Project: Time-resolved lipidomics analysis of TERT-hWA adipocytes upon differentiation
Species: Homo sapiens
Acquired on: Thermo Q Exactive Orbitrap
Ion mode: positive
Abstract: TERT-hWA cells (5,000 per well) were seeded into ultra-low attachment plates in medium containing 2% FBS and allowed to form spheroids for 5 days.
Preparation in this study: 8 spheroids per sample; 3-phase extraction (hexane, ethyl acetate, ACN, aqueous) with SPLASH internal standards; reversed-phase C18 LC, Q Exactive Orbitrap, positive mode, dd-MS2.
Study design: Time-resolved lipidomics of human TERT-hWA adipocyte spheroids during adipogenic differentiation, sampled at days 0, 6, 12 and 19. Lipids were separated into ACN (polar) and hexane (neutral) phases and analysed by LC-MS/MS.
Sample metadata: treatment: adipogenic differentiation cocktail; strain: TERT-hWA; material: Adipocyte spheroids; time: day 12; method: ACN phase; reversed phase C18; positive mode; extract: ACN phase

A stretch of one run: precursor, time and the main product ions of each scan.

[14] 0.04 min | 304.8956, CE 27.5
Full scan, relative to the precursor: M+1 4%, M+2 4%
strong (>30%): 90.9773
weak (<5%): 65.8814 97.0088 236.9072

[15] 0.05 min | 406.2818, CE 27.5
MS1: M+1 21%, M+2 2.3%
strong (>30%): 65.9829 164.9209 185.0813
medium (5-30%): 53.9529 65.9810 82.9456 93.0580 97.0061 129.0185 136.0447 222.8796 236.2052 238.7807 310.3529

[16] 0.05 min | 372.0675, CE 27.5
strong (>30%): 69.0778 90.9773 98.9850 174.9924 327.0772 361.3878
medium (5-30%): 131.1431 165.7982 170.9697 243.8589 251.0008 308.8645

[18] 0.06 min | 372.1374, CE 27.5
strong (>30%): 90.9774 97.0062 98.9847 159.0423 164.9212 174.9925 327.0782
medium (5-30%): 57.0292 82.0890 158.9645 199.8290

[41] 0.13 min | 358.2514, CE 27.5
strong (>30%): 65.9235 65.9255 91.0549 149.0237 164.9209 222.8796
medium (5-30%): 90.9772 97.0086 153.0627 169.8590 215.0833 232.9084 287.7693 343.6898

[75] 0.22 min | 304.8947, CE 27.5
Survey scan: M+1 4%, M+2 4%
strong (>30%): 90.9773

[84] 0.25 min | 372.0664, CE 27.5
strong (>30%): 90.9772 97.0054 97.0088 98.9848 164.9206 174.9928 208.8418 251.0005 327.0783
medium (5-30%): 67.9993

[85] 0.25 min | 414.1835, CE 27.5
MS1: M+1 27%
strong (>30%): 80.9485 81.9202 90.9773 97.0082 113.1401 164.9208 223.8144 315.6697 327.0784 352.7600 411.0666

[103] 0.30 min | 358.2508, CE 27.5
strong (>30%): 66.0613 91.0549 149.0236 164.9208 222.8799
medium (5-30%): 64.9103 90.9772 97.0060 97.0091 109.0424 116.8619 215.0838 232.9085 275.1407

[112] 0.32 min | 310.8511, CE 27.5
strong (>30%): 164.9208
medium (5-30%): 97.0063 106.9511
weak (<5%): 90.9773 97.0092

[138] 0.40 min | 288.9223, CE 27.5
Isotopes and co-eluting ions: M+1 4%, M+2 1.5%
strong (>30%): 90.9773
medium (5-30%): 220.9349
weak (<5%): 97.0081

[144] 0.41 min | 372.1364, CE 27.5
strong (>30%): 90.9772 97.0071 98.9848 174.9926 327.0790
medium (5-30%): 50.0562 76.9179 82.9456 106.0241 164.9205 226.0981 297.1132 328.9724 330.9431

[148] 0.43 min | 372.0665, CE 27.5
strong (>30%): 90.9774 97.0081 98.9848 118.8914 119.9037 164.9210 166.9166 174.9925 250.0738 327.0784
medium (5-30%): 77.0402 97.0054 205.9394 288.0299

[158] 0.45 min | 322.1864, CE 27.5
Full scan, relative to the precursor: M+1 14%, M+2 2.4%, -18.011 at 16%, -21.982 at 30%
strong (>30%): 97.0069 187.0968
medium (5-30%): 53.9985 90.9772 101.1063 107.9676 180.8946

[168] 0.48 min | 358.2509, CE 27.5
strong (>30%): 91.0549 149.0238 164.9210 222.8797
medium (5-30%): 90.9774 97.0085 116.0310 133.1384 203.8345 215.0841 232.9092 275.1414 298.3125 321.9558

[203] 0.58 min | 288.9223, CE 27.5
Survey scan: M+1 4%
strong (>30%): 90.9773
medium (5-30%): 220.9351
weak (<5%): 97.0085

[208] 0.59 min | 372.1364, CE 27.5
strong (>30%): 90.9773 94.0962 97.0063 97.0091 98.9847 118.1017 236.9084 258.8560 327.0779
medium (5-30%): 65.8947 146.1250 147.1726

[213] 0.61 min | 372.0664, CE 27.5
strong (>30%): 52.0272 54.0539 90.9773 97.0056 97.0089 98.9848 174.9932 224.8513 327.0778 330.3132
medium (5-30%): 85.9818

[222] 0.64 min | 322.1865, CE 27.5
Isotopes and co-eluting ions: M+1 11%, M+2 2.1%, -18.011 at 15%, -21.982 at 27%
strong (>30%): 97.0085 107.9673 157.0498 180.8945 187.0971 196.8674 240.9209 257.2720
medium (5-30%): 143.0712 164.9205

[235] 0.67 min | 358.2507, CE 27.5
strong (>30%): 91.0549 149.0236 164.9208 215.0837 222.8793
medium (5-30%): 97.0081 114.9364 125.9772 184.8389 232.9084 271.8029 275.1402

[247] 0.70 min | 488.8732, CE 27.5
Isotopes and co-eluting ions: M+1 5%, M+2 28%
strong (>30%): 80.9486 82.9456 97.0057 97.0090
medium (5-30%): 90.9773 111.8737 138.9068 152.8787 158.9648 224.1665 244.2914 387.0686

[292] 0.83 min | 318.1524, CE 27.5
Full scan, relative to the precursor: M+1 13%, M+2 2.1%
strong (>30%): 200.0896 286.1265 318.1527
medium (5-30%): 256.1158
weak (<5%): 80.9485 82.9456 160.0970

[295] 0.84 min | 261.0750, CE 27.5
strong (>30%): 66.0506 82.9456 243.1014 261.0763
medium (5-30%): 80.9486 135.0031 217.0859 217.1052

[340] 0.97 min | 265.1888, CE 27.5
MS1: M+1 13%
strong (>30%): 265.1891
weak (<5%): 80.9486 181.0651

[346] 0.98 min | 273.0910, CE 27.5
strong (>30%): 273.0915
weak (<5%): 74.0972 90.9771 96.9223 97.0063 155.9087 180.0808 181.0889 188.9689 228.1969 255.1377 255.1749 262.7732

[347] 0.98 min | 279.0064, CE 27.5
strong (>30%): 149.0236
medium (5-30%): 57.0708 59.0501 80.9486 82.9456 87.0812 97.0079 167.0343 191.0707 209.0811 219.0574

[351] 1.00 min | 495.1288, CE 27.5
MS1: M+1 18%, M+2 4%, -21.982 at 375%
strong (>30%): 495.1296
medium (5-30%): 80.9486 97.0071
weak (<5%): 63.9132 65.9089 160.1660

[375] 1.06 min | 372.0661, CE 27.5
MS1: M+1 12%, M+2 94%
strong (>30%): 98.9848 174.9926 251.0004
medium (5-30%): 80.9486 97.0080 159.0422 235.0500 327.0078
weak (<5%): 68.0818 82.9458 89.0602 117.0553 303.7890 308.2207

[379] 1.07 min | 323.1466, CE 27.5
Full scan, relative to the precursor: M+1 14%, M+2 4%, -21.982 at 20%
strong (>30%): 323.1470
medium (5-30%): 80.9486 251.1262
weak (<5%): 97.0080 104.9973 144.1742 164.1021 196.8652 209.0358 230.2523 239.0521 263.1639

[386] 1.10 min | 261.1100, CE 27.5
strong (>30%): 261.1107
medium (5-30%): 80.9486 82.9456 97.0072 173.0966 174.9530 201.1282 233.0718
weak (<5%): 85.0656 155.1431 192.9640 197.0010 225.1635 243.1017

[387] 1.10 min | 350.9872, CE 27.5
strong (>30%): 97.0086 164.9208
medium (5-30%): 56.9356 86.9440 96.0974 96.9225 139.0160 141.0912 152.1003 175.2165 224.8756 312.7198 350.9896

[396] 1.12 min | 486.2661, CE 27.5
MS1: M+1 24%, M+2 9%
strong (>30%): 119.0859
medium (5-30%): 66.0407 80.9485 97.0074 196.8652 254.8243 441.2086
weak (<5%): 89.0605 133.0651 135.0805

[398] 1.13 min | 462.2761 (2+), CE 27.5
strong (>30%): 119.0859 120.0892
medium (5-30%): 66.0333 80.9486 82.9456 97.0083 121.0925 129.0548 135.0807 136.0839 417.2180
weak (<5%): 66.0353 147.0656 261.3796

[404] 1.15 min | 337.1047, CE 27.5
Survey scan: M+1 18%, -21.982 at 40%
strong (>30%): 337.1050
medium (5-30%): 80.9485
weak (<5%): 59.0771 82.9456 90.9773 97.0075 125.0569 160.9041 175.1488 184.1109 253.8100 257.1838 310.3320

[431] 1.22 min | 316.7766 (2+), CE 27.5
strong (>30%): 80.9486 82.9456
medium (5-30%): 66.4292 66.4311 97.0082 140.9039 198.8622 200.8596 254.2484
weak (<5%): 96.2490 97.0056 138.9069 187.5614 434.5370

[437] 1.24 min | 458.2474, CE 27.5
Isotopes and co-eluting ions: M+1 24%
strong (>30%): 66.0476 80.9486 97.0065 164.9209 222.8793 224.8766 282.8354 357.1273
medium (5-30%): 90.9772 158.9651 196.8652 206.8943 216.9229 301.0639

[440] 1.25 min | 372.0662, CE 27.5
strong (>30%): 80.9487 97.0060 97.0089 98.9848 119.9867 138.9067 140.8564 174.9929 198.8625 250.9996 261.2425 309.2100 324.0368 365.0444

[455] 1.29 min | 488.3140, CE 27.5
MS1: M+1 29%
strong (>30%): 102.1283
medium (5-30%): 80.9486 90.9773 97.0084 158.9643 216.9228 226.9523 256.8216
weak (<5%): 196.8654 254.8246

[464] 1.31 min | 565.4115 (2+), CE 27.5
strong (>30%): 89.0603 105.0705 133.0864 145.1226
medium (5-30%): 87.0445 97.0069 177.1128 189.1485 408.8120 531.8699 556.3364 889.2260 997.4762 1120.8629

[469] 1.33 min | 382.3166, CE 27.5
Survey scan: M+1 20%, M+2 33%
strong (>30%): 80.9486 103.0759
medium (5-30%): 57.0009 57.0607 59.0500 72.9647 82.9456 86.8641 97.0077 164.9210 169.8089 262.1657 293.2146 320.9418

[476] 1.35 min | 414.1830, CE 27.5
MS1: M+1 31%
strong (>30%): 80.9486 82.9455 88.0764 88.1127 90.9773 97.0081 103.0759 106.1347 313.1208 327.0786 337.0352 369.0976 369.1223 385.0942

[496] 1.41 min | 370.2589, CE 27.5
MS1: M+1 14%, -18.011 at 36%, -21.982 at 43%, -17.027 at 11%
strong (>30%): 80.9485 97.0072 164.9209 195.1386 328.0821
medium (5-30%): 97.9823 107.9672 237.1108 258.2449 301.1467 306.8512 327.0776 342.2979 357.3443

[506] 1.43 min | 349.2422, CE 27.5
strong (>30%): 164.9209 222.8795
medium (5-30%): 80.9485 82.9456 96.9224 97.0056 97.0084 323.8466
weak (<5%): 52.9821 90.9772 175.9200 244.7521

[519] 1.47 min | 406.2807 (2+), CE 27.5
strong (>30%): 66.1189 97.0076 164.9208 222.8794
medium (5-30%): 66.1170 80.9486 82.9456 157.5025 185.0813 232.9070 280.8383 332.0088 332.0329 634.4019

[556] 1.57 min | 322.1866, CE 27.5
strong (>30%): 65.9293 65.9313 97.0061 187.0968
medium (5-30%): 80.9485 97.0095 145.1030 151.0348 157.1816 180.8944 189.8315 234.1570 258.1851 302.3149

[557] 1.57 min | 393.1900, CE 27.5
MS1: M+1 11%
strong (>30%): 80.9486 82.9455 97.0080 198.8622 376.2592
medium (5-30%): 82.1052 84.0669 91.0549 101.9681 120.0390 196.8656 222.8793 365.1854 374.0296

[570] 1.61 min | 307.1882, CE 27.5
strong (>30%): 164.9208
medium (5-30%): 97.0062 180.8945 307.1887
weak (<5%): 97.0092 220.1783 289.2166

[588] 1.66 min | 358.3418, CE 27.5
strong (>30%): 91.0549 149.0237
weak (<5%): 97.0078 191.0708 205.0864 209.0813

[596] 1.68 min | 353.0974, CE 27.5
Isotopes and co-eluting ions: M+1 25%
strong (>30%): 80.9486 90.9773 158.9645
medium (5-30%): 78.9081 97.0079 164.9208 206.0714 216.9226 262.7259
weak (<5%): 62.9052 85.1017 131.0174 148.8454 193.9608

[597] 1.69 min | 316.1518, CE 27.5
strong (>30%): 91.0548 92.0582
medium (5-30%): 59.0500 93.0615 149.0236 150.0269 151.0276 152.0310
weak (<5%): 94.0649 210.0841 211.0861

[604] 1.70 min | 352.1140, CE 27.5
strong (>30%): 80.9486 82.9343 89.0602 90.9773 94.1084 97.0055 97.0089 133.0862 156.8058 190.1869 195.1235 203.0480 291.2060 344.6597

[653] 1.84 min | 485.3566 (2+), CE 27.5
strong (>30%): 89.0604 133.0862 177.1126
medium (5-30%): 71.0863 85.1018 87.0447 97.0069 102.0681 131.0706 149.1175 155.0995 164.9211 199.1257 283.1760

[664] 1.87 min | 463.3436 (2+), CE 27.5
strong (>30%): 89.0604 133.0862 177.1124
medium (5-30%): 66.3987 66.4007 71.0864 80.0551 85.1019 87.0447 102.0680 131.0705 149.1176 155.0991 221.1383

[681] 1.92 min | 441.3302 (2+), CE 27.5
strong (>30%): 66.0536 89.0603 90.9772 133.0862 177.1125
medium (5-30%): 71.0863 85.1019 87.0448 97.0088 102.0681 149.1175 158.9642 199.1255 221.1387

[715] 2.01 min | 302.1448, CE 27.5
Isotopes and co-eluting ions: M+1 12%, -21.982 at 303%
strong (>30%): 80.9485 90.9773 97.0059 97.0091 164.9210 302.1450
medium (5-30%): 88.1195 98.9766 107.9672 120.8470 204.1753 250.8981 262.1836

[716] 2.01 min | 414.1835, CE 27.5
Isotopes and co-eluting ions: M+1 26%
strong (>30%): 80.9485 90.9773 97.0066 102.1284 164.9210 327.0785
medium (5-30%): 119.0190 145.1610 146.1739 189.9067 219.8385 220.9350 272.9964 359.1175

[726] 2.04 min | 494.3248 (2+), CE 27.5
strong (>30%): 184.0737
weak (<5%): 290.8667

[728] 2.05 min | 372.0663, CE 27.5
strong (>30%): 60.0816 97.0080 98.9847 174.9926 269.2675 327.0786
medium (5-30%): 58.0034 97.0053 104.8953 111.0726 114.9119 136.0922 190.1796 269.7448

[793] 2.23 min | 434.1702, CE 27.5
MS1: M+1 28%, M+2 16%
strong (>30%): 97.0070 164.9208 306.8521
medium (5-30%): 90.9773 140.0119 174.1414 237.0935 256.8237 309.8494 363.4096

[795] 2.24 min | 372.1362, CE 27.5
strong (>30%): 65.8892 65.8912
medium (5-30%): 60.0816 64.9579 82.9456 90.9772 91.0582 97.0057 97.0089 98.9847 174.9928 222.0731 238.9137 327.0785
